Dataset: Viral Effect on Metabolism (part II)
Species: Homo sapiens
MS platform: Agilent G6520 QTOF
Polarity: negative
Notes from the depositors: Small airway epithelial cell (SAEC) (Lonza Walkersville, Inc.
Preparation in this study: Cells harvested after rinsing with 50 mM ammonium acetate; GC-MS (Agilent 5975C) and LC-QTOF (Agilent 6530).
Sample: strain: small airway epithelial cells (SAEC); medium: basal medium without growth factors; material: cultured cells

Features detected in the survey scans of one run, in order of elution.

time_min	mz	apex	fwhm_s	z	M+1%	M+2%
10.74	300.987	1.2e3	37	-	-	-
10.74	540.908	1.2e3	16	-	-	-
10.74	367.880	1.1e3	7	-	-	-
10.76	401.930	1.4e3	8	-	-	-
10.78	458.907	2.3e3	34	-	-	-
10.78	258.985	2.1e3	29	-	-	-
10.78	362.969	1.2e3	15	-	-	-
10.78	864.717	1.0e3	29	-	-	-
10.78	287.977	9.5e2	36	-	-	-
10.78	428.854	9.4e2	32	-	-	-
10.79	367.883	1.2e3	7	-	-	-
10.79	408.907	1.0e3	33	-	-	-
10.81	177.038	3.0e3	19	-	-	-
10.81	289.073	2.7e3	60	-	-	-
10.81	444.972	1.4e3	33	-	-	-
10.81	646.783	1.1e3	39	-	-	-
10.83	546.824	2.4e3	39	-	-	-
10.83	540.819	2.3e3	35	-	-	-
10.83	450.830	1.4e3	51	-	-	-
10.83	276.942	1.3e3	109	-	-	-
10.83	375.007	1.2e3	19	-	-	-
10.83	326.909	1.2e3	69	-	-	-
10.83	668.765	1.1e3	34	-	-	-
10.83	507.056	1.1e3	7	-	-	-
10.83	407.277	1.1e3	21	-	-	-
10.83	419.041	1.0e3	12	-	-	-
10.83	498.829	9.7e2	7	-	-	-
10.84	458.828	1.2e3	42	-	-	-
10.84	112.985	1.1e3	55	-	-	-
10.86	416.893	2.6e3	37	-	-	-
10.86	562.799	2.2e3	36	-	-	-
10.86	718.760	1.7e3	36	-	-	-
10.86	262.946	1.6e3	24	-	-	-
10.86	269.045	1.3e3	14	-	-	-
10.86	410.896	1.0e3	36	-	-	-
10.86	189.062	1.0e3	9	-	-	-
10.86	333.878	9.8e2	21	-	-	-
10.86	564.792	9.5e2	30	-	-	-
10.86	970.682	9.3e2	26	-	-	-
10.88	302.947	1.5e3	23	-	-	-
